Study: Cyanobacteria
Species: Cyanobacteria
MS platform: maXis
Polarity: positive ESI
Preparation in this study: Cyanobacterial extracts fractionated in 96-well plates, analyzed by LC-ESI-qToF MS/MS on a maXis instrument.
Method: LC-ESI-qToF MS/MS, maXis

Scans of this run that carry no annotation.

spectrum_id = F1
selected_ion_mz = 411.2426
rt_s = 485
m/z (Th),INTENSITY
164.0793,10
167.0654,11
203.1059,19
241.1148,12
244.1421,9
283.1662,12
287.1631,11
295.1670,19
303.2271,17
307.2029,12
324.2043,28
325.2059,14
341.2043,17
365.2100,100
366.2121,27
383.2156,11
393.2403,31
394.2351,11

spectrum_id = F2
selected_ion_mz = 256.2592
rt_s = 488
m/z (Th),INTENSITY
102.0894,37
107.9652,31
109.1016,41
141.9843,32
143.0868,30
159.1134,34
173.1296,35
175.1482,100
180.1043,33
188.9801,38
193.0927,33
199.1465,36
210.1270,43
213.9905,37
214.1215,75
214.2206,35
232.9326,40
241.1477,47

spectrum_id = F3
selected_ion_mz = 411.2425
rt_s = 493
m/z (Th),INTENSITY
110.0326,15
167.0699,26
177.0850,36
203.1038,41
204.1153,23
207.0957,17
236.1020,19
244.1434,84
261.1479,41
273.1441,26
274.1483,17
284.1702,16
285.1477,100
323.2216,17
325.1749,51
327.1854,15
365.2036,23
393.2418,25

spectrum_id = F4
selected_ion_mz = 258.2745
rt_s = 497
m/z (Th),INTENSITY
119.0880,65
121.0982,37
131.9721,38
133.1109,38
150.1430,38
159.1188,40
160.1258,62
175.1533,38
190.9804,38
200.1771,37
203.1439,36
219.2151,56
220.1488,41
224.9827,40
238.2252,40
249.1977,42
256.2646,100
256.2961,87

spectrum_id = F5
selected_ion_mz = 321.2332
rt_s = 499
m/z (Th),INTENSITY
137.1015,6
151.1519,8
165.1297,8
207.9577,8
221.1156,7
235.1467,7
246.1406,7
270.1465,8
277.2142,8
281.1931,9
282.8979,6
291.0775,7
291.1590,7
302.8758,6
305.2514,7
319.1504,6
319.2238,100

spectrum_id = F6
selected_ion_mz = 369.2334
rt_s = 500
m/z (Th),INTENSITY
109.0662,46
113.0597,40
155.0822,36
179.1839,35
185.1256,46
188.8952,39
225.1345,36
233.1148,35
243.2105,36
276.2415,34
307.2063,57
331.2664,47
331.2953,39
332.2198,34
346.7224,35
353.2621,36
359.3922,45
367.2268,100

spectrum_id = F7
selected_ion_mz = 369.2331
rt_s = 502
m/z (Th),INTENSITY
147.0785,22
160.9668,21
169.1022,21
182.1268,29
185.1395,21
194.1370,21
205.1258,23
206.0562,26
209.1188,22
232.9603,21
242.1567,22
258.2836,25
299.1634,31
299.1967,30
301.1807,24
309.1706,25
353.2800,22
367.2249,100

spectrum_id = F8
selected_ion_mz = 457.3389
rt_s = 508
m/z (Th),INTENSITY
123.0472,20
172.2171,17
202.0984,16
207.0946,18
228.1522,19
229.1303,17
300.1867,19
329.1692,20
341.1751,18
349.2402,17
361.3613,20
409.2405,100
410.2281,25
412.2567,21
435.9496,18
453.2305,17
454.3032,19
455.2868,17

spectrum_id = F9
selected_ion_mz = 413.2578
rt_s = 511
m/z (Th),INTENSITY
171.1145,30
195.0957,51
203.0969,35
205.0844,37
206.1254,38
207.1003,75
213.1234,45
221.1116,37
245.1115,36
246.1557,45
247.1310,96
286.1902,34
287.1643,34
327.1920,100
328.2022,63
367.2388,35
393.3464,32
395.2561,79

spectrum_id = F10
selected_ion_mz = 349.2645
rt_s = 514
m/z (Th),INTENSITY
106.9133,43
119.0849,39
147.1147,34
191.1370,35
195.1394,37
210.8145,34
219.9301,36
220.1840,40
251.1934,40
273.2201,42
281.2429,38
281.9175,34
283.2049,34
285.2256,37
301.2189,72
311.1614,34
321.8581,38
347.2527,100

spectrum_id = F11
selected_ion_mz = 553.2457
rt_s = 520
m/z (Th),INTENSITY
105.0731,62
156.1025,75
253.1557,66
274.1120,56
282.9038,56
289.1410,55
292.2766,62
352.8941,100
387.2681,55
404.2612,55
419.1892,76
419.1988,61
423.2965,75
505.3257,82
533.2964,58
537.4180,68
550.2794,59
551.3608,93

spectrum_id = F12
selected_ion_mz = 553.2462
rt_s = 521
m/z (Th),INTENSITY
133.0322,7
140.0717,6
145.0981,5
237.1458,5
241.1594,5
261.1436,6
275.1701,5
276.9061,6
278.9135,6
301.1448,6
327.1991,6
330.0892,5
330.1760,5
472.1072,5
507.3330,8
550.4041,5
551.3945,6
553.2537,100

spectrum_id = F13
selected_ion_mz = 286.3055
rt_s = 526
m/z (Th),INTENSITY
113.1361,18
123.1148,15
147.1268,18
161.0964,36
161.1487,15
169.1032,17
171.1192,15
193.1593,23
194.1648,15
207.1089,17
220.9526,15
235.0733,20
239.1925,15
267.2175,21
268.3058,16
275.1547,17
276.1031,16
284.2955,100

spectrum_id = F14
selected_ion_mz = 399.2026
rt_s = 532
m/z (Th),INTENSITY
167.0693,100
201.1231,55
207.1072,40
216.9324,56
259.1300,65
262.8453,44
269.1850,47
286.3120,52
324.1076,43
329.0099,40
336.9600,42
337.2048,41
341.2444,47
359.6942,45
383.2639,48
385.8829,48
396.2572,46
397.2707,89

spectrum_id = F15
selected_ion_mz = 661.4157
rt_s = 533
m/z (Th),INTENSITY
175.0824,8
176.0783,9
193.0811,8
259.1328,18
319.2277,8
357.1965,12
429.2982,100
430.2997,24
445.2887,22
446.2995,9
457.3233,8
511.3339,9
529.3480,55
530.3503,26
627.4197,11
629.3997,15
659.3112,12
659.5092,10

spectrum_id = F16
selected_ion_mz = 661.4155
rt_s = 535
m/z (Th),INTENSITY
161.0569,21
175.0738,9
259.1315,28
341.1717,8
357.2025,7
371.2527,7
403.2812,7
428.2921,8
429.2974,100
430.3015,34
445.2903,8
469.3302,7
511.3376,13
525.3953,8
529.3505,60
530.3527,27
628.4244,8
629.3978,11

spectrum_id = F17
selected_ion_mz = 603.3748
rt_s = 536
m/z (Th),INTENSITY
175.0704,17
217.1370,17
259.1360,24
261.1705,17
263.1688,15
285.1451,19
287.1608,21
293.2103,17
325.1194,15
429.2962,100
430.3017,25
469.3328,18
503.3136,20
503.3484,27
515.8932,22
529.3506,100
530.3531,44
557.3760,21

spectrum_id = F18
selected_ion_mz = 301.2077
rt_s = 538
m/z (Th),INTENSITY
143.0870,61
148.1279,57
155.0898,64
159.1162,58
172.1100,67
175.1541,49
176.1123,54
229.1905,57
230.8628,62
235.1329,94
239.1771,84
253.1182,52
253.1752,62
257.2514,100
258.2772,55
276.2552,54
299.2330,46
299.3424,77

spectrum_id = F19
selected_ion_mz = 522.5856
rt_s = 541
m/z (Th),INTENSITY
161.1004,49
177.1171,44
179.0987,41
210.1212,46
219.0246,43
221.1328,41
226.9531,100
252.8772,40
265.1672,41
322.7080,47
359.6563,46
387.8598,44
388.2754,41
507.9621,48
519.3117,66
519.3535,53
520.2577,50
520.5770,69

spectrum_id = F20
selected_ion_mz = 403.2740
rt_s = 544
m/z (Th),INTENSITY
137.1247,81
188.1414,79
238.0427,83
259.2570,89
265.1871,98
279.2240,68
303.2083,100
315.1486,83
319.1716,75
381.2061,72
395.0668,70
401.2867,49

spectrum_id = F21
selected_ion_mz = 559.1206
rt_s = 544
m/z (Th),INTENSITY
127.0974,6
213.1270,5
223.1444,6
224.0730,7
242.2466,5
301.2122,100
302.2129,21
303.2206,5
307.7304,4
313.1772,5
315.1839,5
319.2285,5
417.3237,6
487.3184,5
513.4009,5
514.2852,5
527.3619,6
528.7935,5

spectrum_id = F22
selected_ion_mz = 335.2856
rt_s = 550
m/z (Th),INTENSITY
111.1249,51
123.0811,49
167.0679,48
194.1416,54
252.1109,43
265.1014,47
265.1403,43
270.9633,41
285.2208,47
294.2210,55
295.1937,41
297.8757,47
307.0936,43
313.1960,49
326.2706,46
333.1940,57
333.2642,93
333.3391,100

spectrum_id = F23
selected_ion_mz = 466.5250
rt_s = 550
m/z (Th),INTENSITY
135.0537,62
147.1140,49
176.0453,69
203.1824,55
209.1465,62
242.2853,100
291.1538,59
343.1872,69
359.3267,69
396.2523,55
398.8914,52
419.2304,63
424.1297,42
431.2664,39

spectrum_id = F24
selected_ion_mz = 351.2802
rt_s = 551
m/z (Th),INTENSITY
129.0753,18
155.1290,13
163.1528,13
275.2792,15
287.3226,14
293.2845,16
297.1901,15
302.2563,33
303.2650,100
304.2768,36
305.2765,16
309.1764,14
311.8383,16
313.1049,17
325.2509,14
331.2997,37
349.1862,24
349.2707,19

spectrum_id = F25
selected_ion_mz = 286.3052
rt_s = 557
m/z (Th),INTENSITY
102.0895,13
133.1016,13
145.1034,14
209.1590,13
256.8748,14
268.2964,25
269.2539,14
284.2959,100

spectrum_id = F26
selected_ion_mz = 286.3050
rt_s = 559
m/z (Th),INTENSITY
127.0750,9
177.1281,9
187.1545,10
188.1087,11
199.1975,13
220.9356,33
221.1836,11
224.2012,10
226.9543,11
236.2712,11
245.2234,9
247.2410,17
253.9582,12
269.2987,9
273.2206,10
282.1819,9
282.2855,11
284.2962,100

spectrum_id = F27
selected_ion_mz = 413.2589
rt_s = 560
m/z (Th),INTENSITY
106.0752,5
155.9658,5
171.1242,5
188.1029,6
207.0513,5
223.0727,6
240.1165,4
241.1972,5
248.1959,5
271.2101,5
296.2852,5
315.3636,5
345.8965,5
353.2488,19
354.2451,5
393.2683,6
411.3635,5
413.2637,100

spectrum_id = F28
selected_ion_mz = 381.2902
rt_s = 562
m/z (Th),INTENSITY
109.1017,100
124.1237,30
125.0590,29
127.1109,49
145.9411,29
162.9396,28
250.1027,34
257.2509,28
285.1444,34
287.9171,34
295.1912,32
301.1455,49
319.2562,35
331.2175,28
338.9172,28
340.8730,28
359.3052,36
373.2845,30

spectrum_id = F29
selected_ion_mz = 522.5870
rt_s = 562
m/z (Th),INTENSITY
107.0469,75
135.0603,94
235.1327,100
259.1666,73
272.1422,62
321.2365,69
374.9090,69
381.2946,63
415.1909,81
447.4053,67
480.5178,81
520.0958,87
520.4408,69

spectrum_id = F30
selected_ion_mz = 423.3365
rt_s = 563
m/z (Th),INTENSITY
115.0344,16
149.1494,17
158.9579,15
161.0399,20
167.1073,17
269.1819,18
272.9469,19
288.9212,27
314.1914,23
362.8228,18
366.4219,19
370.2543,100
395.7906,16
403.3457,19
403.6911,19
420.9742,16
421.2420,25
421.7341,16

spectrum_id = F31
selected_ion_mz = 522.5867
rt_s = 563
m/z (Th),INTENSITY
146.0712,71
184.9038,62
225.1078,68
235.1372,100
241.1602,58
248.7266,48
250.9126,70
277.1887,74
313.1973,55
338.9579,68
388.8504,56
423.3133,70
424.5181,77
433.3184,77
489.2969,67
518.3231,59
519.3159,53
520.5519,55

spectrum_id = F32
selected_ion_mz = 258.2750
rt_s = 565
m/z (Th),INTENSITY
109.1027,7
113.0597,6
137.0965,6
180.9814,7
188.9855,6
192.1822,7
194.1478,9
217.1405,7
220.1719,6
226.1540,7
227.0468,6
232.7685,7
238.1466,9
240.2689,12
241.1461,7
256.2639,26
256.2980,7
258.2787,100

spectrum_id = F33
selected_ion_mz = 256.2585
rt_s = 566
m/z (Th),INTENSITY
111.0831,84
135.1168,100
210.1929,81
241.1440,81
254.3089,88
254.7570,86

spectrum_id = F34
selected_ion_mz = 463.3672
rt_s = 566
m/z (Th),INTENSITY
109.1034,27
137.0589,33
139.0751,41
139.1452,37
151.0827,26
158.9624,26
165.0656,30
168.0730,25
177.0918,50
179.0663,27
198.0857,28
242.2889,26
249.1463,32
285.0599,27
403.3660,29
427.3571,60
445.3678,100
446.3568,29

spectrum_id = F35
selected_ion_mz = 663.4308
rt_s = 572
m/z (Th),INTENSITY
108.0563,13
125.0991,13
161.0564,26
215.1070,14
226.9548,18
259.1333,24
361.1901,13
430.3072,13
431.3131,100
432.3156,27
442.8661,16
456.8359,14
513.3435,13
521.4086,14
531.3646,30
532.3640,34
611.4227,21
661.4370,32

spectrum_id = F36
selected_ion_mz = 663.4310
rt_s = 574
m/z (Th),INTENSITY
154.1043,21
226.9516,52
267.1083,21
297.2273,20
359.8179,20
405.3004,26
413.2822,31
431.3108,100
432.3244,40
448.3083,24
489.3572,31
513.4055,20
531.3643,81
535.3367,21
629.4369,20
631.4045,21
646.4461,21
661.4361,33

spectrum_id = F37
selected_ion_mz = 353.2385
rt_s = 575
m/z (Th),INTENSITY
99.0631,33
101.0380,42
127.0878,35
128.0927,32
183.0323,37
258.8552,35
295.2848,26
313.2971,100
331.3054,75
332.2985,37

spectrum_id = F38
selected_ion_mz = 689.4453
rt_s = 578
m/z (Th),INTENSITY
153.0023,23
160.0865,20
161.0980,20
175.0777,44
226.9503,28
259.1304,40
275.1304,26
293.1291,21
457.3274,100
458.3271,41
491.3300,23
519.3685,23
557.3768,22
558.3789,44
655.4543,21
685.4393,47
687.3771,23
687.4456,32

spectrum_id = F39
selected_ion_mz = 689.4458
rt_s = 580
m/z (Th),INTENSITY
161.0540,25
175.0746,43
211.0828,26
217.0829,27
226.9522,36
259.1346,59
275.1256,28
403.2929,26
457.3303,100
458.3185,45
555.1452,26
557.3788,31
558.3668,31
593.2706,26
657.4216,31
686.4407,47
686.9451,46
687.4430,58

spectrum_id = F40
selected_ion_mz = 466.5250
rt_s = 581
m/z (Th),INTENSITY
161.0141,24
211.1115,23
226.9508,26
234.8740,23
242.2859,37
243.9398,22
279.2627,21
300.2234,28
303.2658,21
353.1457,22
354.1507,32
364.4081,23
393.2909,29
408.2080,100
409.2105,67
410.2108,53
427.0914,22
432.2902,23

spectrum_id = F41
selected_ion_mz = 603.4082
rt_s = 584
m/z (Th),INTENSITY
109.0995,65
185.9065,89
211.1352,65
226.9546,80
251.0923,70
299.1700,72
317.9066,63
325.1872,62
357.2223,83
359.2151,66
362.9344,100
403.2809,92
420.8067,79
430.9109,65
431.3207,66
537.3707,93
569.4246,89
571.3995,89

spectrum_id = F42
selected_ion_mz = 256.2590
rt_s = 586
m/z (Th),INTENSITY
134.0789,73
141.9818,63
166.0871,81
185.8845,60
187.0749,62
190.2186,65
191.1830,60
197.0230,67
197.9824,63
201.0072,65
203.1376,78
211.1291,59
213.0334,75
215.0543,79
233.0691,100
237.1799,65
238.2570,62
254.2144,65

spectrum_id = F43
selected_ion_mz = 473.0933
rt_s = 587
m/z (Th),INTENSITY
116.0528,8
172.1163,22
174.1099,4
286.0421,3
288.0315,5
471.1075,100
471.3414,6

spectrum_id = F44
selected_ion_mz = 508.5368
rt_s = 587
m/z (Th),INTENSITY
184.8837,64
226.9488,73
256.2672,70
258.2712,53
285.2996,86
351.3150,59
459.3499,85
471.1009,100
471.1497,81
505.3416,53
506.2907,53
506.3808,64
506.5107,59

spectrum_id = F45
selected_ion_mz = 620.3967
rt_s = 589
m/z (Th),INTENSITY
158.9736,68
213.1276,68
226.9522,51
289.1492,88
299.1574,60
311.2466,60
323.6971,62
358.3494,54
369.2404,60
389.2111,59
467.4904,71
481.2708,53
482.3893,56
490.3472,63
534.9457,54
568.1622,99
617.9539,100
618.4432,63

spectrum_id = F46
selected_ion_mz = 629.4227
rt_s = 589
m/z (Th),INTENSITY
175.0791,19
212.1524,19
226.9520,45
341.2101,74
342.2096,30
343.1905,25
359.2165,44
386.2464,26
427.3233,31
429.3049,100
430.3044,39
431.2981,23
453.2615,19
593.4466,20
595.4323,54
597.4152,39
611.4263,27
627.4208,30

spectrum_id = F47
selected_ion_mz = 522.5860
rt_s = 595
m/z (Th),INTENSITY
169.1955,25
184.8880,25
223.0465,28
259.1354,35
264.1641,28
268.3047,29
269.8784,30
270.3182,52
388.8524,62
401.3105,27
416.0604,29
501.3908,26
511.2029,26
519.4025,26
519.8104,31
520.3590,37
520.5779,100
521.0237,31

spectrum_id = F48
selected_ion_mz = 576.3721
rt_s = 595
m/z (Th),INTENSITY
90.9809,25
177.1202,31
191.1895,36
213.2347,29
218.1306,27
219.1401,29
243.9535,38
249.2920,28
252.8819,27
298.6751,34
301.2293,25
438.8721,27
440.2951,33
477.7179,32
531.5527,35
573.9178,44
574.4113,100
574.8700,27

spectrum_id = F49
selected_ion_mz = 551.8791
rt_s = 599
m/z (Th),INTENSITY
215.1244,100
243.9341,63
299.1628,70
350.9636,70
393.2364,61
413.1493,63
507.1547,67
508.5451,89
518.3270,65
543.3909,79
544.3796,63

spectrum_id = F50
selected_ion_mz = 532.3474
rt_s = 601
m/z (Th),INTENSITY
158.9646,10
188.0973,6
205.1653,6
226.9507,16
264.9273,9
279.2000,6
329.2377,10
356.2558,6
358.7772,9
378.2073,6
395.2298,11
521.8632,9
529.1585,7
529.3733,12
529.8677,11
530.2441,7
530.3799,9
530.5274,100

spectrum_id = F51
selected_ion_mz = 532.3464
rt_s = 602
m/z (Th),INTENSITY
133.0859,5
245.1824,5
277.1422,5
305.2282,5
315.1764,5
443.3146,6
465.2103,13
466.2220,6
497.3556,6
513.3460,5
514.5146,5
521.3710,14
521.8742,9
522.3611,10
529.3865,9
529.8871,9
530.3766,8
530.5257,100

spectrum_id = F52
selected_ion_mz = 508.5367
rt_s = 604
m/z (Th),INTENSITY
144.0766,5
193.1232,4
226.9545,4
232.1375,6
241.1261,5
254.1380,5
256.2667,8
285.2926,5
320.1747,5
321.8614,5
324.7243,6
373.2117,6
373.7233,5
437.1425,5
464.5233,5
465.2705,5
499.3462,5
508.5439,100

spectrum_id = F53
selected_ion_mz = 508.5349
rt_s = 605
m/z (Th),INTENSITY
170.9598,39
178.1275,36
226.9562,39
254.1380,51
256.2636,100
256.3065,38
265.2380,39
284.2970,47
346.9367,33
371.1605,37
373.1955,33
391.2138,35
438.9411,40
442.8612,35
474.2941,33
505.3853,41
506.3543,34
506.5655,53

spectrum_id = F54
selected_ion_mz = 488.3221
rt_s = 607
m/z (Th),INTENSITY
210.1182,57
213.9291,62
216.9239,56
219.1747,81
226.9459,46
232.1160,76
235.1371,68
254.1509,57
331.1864,79
354.2075,100
421.2145,60
427.3146,75
485.3524,86
486.1358,59
486.3898,56
486.5050,59

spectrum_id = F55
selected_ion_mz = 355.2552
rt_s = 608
m/z (Th),INTENSITY
143.0821,38
169.8171,46
181.1877,41
192.8135,41
294.8754,39
295.2908,40
313.2943,77
314.2972,39
322.7940,37
331.3074,100
332.3123,34
349.3179,67
353.2086,36

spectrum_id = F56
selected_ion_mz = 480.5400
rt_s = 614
m/z (Th),INTENSITY
171.0726,59
228.2664,76
245.1084,57
254.2885,67
256.2632,62
256.9742,76
321.3055,60
324.2412,70
349.1776,59
352.2937,57
375.8166,89
397.4684,89
439.1451,78
444.3138,100
477.5052,67
478.3319,70
478.5295,95
478.9589,68

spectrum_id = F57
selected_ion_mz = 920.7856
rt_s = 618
m/z (Th),INTENSITY
189.0155,11
226.9507,14
413.2652,100
414.2700,34
415.2698,13
415.3001,11
530.5216,10
551.3534,10
552.2744,10
566.8825,10
591.2529,16
622.2736,13
639.2899,11
648.8342,12
850.7339,10
917.5590,15
918.5770,13
919.1417,11

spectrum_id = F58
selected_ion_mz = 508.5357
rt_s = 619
m/z (Th),INTENSITY
242.2794,55
256.2607,77
256.2966,74
257.2917,55
268.2575,51
270.3181,57
284.2957,88
284.3374,62
306.8965,100
312.3513,60
319.7925,62
324.8953,56
347.3182,55
413.2675,69
452.8428,68
462.3669,95
471.0999,71
471.7827,57

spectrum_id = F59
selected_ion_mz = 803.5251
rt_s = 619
m/z (Th),INTENSITY
226.9573,17
227.9587,11
301.1436,14
331.1458,9
354.9712,9
362.9209,19
410.4716,14
413.2661,100
414.2648,21
430.9310,17
433.2173,9
498.8932,16
566.8858,14
634.8734,13
641.4571,9
665.7678,9
784.6127,9
785.6277,9

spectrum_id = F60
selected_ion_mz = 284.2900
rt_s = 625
m/z (Th),INTENSITY
111.1192,41
219.2078,48
266.2848,100
267.2910,41

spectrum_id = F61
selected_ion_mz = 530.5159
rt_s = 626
m/z (Th),INTENSITY
177.1117,60
226.8848,76
226.9479,100
226.9819,48
258.2286,63
275.1575,77
277.1784,73
354.2713,61
369.0053,61
414.7772,76
486.9877,63
491.4163,61
516.2492,56
528.5509,81

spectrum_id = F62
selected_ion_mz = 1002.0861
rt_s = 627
m/z (Th),INTENSITY
216.9030,9
226.9535,19
228.2599,10
362.9236,14
375.2173,9
388.8519,12
397.2923,10
400.8548,11
466.5314,15
467.5315,11
494.5657,100
495.5654,20
496.5674,18
522.5949,17
524.8345,11
595.4498,10
702.8602,12
932.7479,10

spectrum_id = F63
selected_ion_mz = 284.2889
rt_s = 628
m/z (Th),INTENSITY
97.0745,45
97.1098,66
109.1075,56
123.0856,56
149.1270,51
151.8591,49
190.9464,81
219.2142,87
220.2067,49
237.2166,96
239.0037,60
243.8892,100
244.8826,49
249.2372,51
266.2875,88
267.2849,45
269.1450,54
269.9423,45

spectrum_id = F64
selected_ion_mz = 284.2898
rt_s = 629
m/z (Th),INTENSITY
110.9993,83
181.1526,73
185.0902,69
198.2288,69
200.9845,75
219.2129,67
243.8799,85
245.8713,79
267.2907,83
269.1911,100

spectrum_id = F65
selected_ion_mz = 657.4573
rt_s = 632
m/z (Th),INTENSITY
184.8940,50
226.9534,69
235.1311,52
243.1346,55
245.1346,43
252.8736,46
259.1432,40
319.2290,48
456.8343,59
457.3208,72
458.3282,84
524.8139,40
525.3878,64
620.4115,58
623.4687,50
625.4620,46
639.4562,44
655.4565,100

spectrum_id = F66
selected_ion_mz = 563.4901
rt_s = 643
m/z (Th),INTENSITY
122.1004,14
169.0987,12
218.1286,18
221.9289,13
226.9526,91
251.1165,12
294.9370,28
296.3371,12
305.1644,12
362.9278,100
425.8829,16
430.9123,85
466.5291,18
498.9040,13
521.3671,12
529.3217,14
560.3827,21
561.3917,32

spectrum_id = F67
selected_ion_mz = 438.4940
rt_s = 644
m/z (Th),INTENSITY
101.0042,44
163.0741,33
216.9203,44
242.2899,100
252.8764,40
278.2992,41
340.3606,34
341.3582,41
362.3449,42
362.9282,41
371.1655,47
436.3181,35

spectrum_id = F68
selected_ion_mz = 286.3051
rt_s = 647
m/z (Th),INTENSITY
98.0968,6
268.2900,6
284.2964,100
286.3092,69

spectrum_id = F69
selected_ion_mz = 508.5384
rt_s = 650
m/z (Th),INTENSITY
177.0569,29
186.1894,36
235.1317,32
255.2574,34
256.2648,45
257.2531,54
263.1625,31
269.3231,39
284.2938,68
306.8894,100
307.9230,31
371.1600,39
441.3008,53
471.8507,30
505.3136,31
505.3448,34
506.3523,39
506.5576,44

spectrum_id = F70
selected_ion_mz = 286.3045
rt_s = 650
m/z (Th),INTENSITY
216.8394,6
217.1179,6
221.0389,6
228.1496,7
266.2842,6
284.2957,100
284.3376,7

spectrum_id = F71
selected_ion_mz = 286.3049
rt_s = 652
m/z (Th),INTENSITY
53.0153,4
111.1151,3
127.1558,5
133.1062,3
136.0199,4
136.0570,5
158.9656,3
192.8810,4
213.8424,4
220.9409,3
226.9494,6
243.8963,7
245.0239,4
245.8750,3
250.8687,5
266.2838,3
268.3058,12
284.2964,100

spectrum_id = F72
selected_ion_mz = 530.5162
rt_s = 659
m/z (Th),INTENSITY
158.9639,35
162.0618,12
184.8874,9
226.9515,100
227.9496,10
242.9281,19
243.9373,19
263.1874,10
294.9373,13
326.8689,9
362.9234,27
368.3367,14
430.9176,20
449.3399,10
527.5438,12
527.8162,11
528.4053,12
528.5477,39

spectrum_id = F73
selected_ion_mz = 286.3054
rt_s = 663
m/z (Th),INTENSITY
135.0787,30
215.8986,33
217.1022,31
225.1850,27
227.1366,26
255.1132,36
261.8907,26
264.8979,29
268.2906,28
269.3120,29
284.2935,100
284.3254,31

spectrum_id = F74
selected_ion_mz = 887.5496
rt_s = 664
m/z (Th),INTENSITY
226.9519,100
362.9229,34
430.9144,30
466.5239,21
515.2315,20
531.2412,23
548.2418,22
549.2454,23
550.2518,32
591.2619,55
592.2635,32
608.2575,27
609.2681,94
610.2737,44
612.2799,20
869.5553,20
870.5617,17
884.5908,25
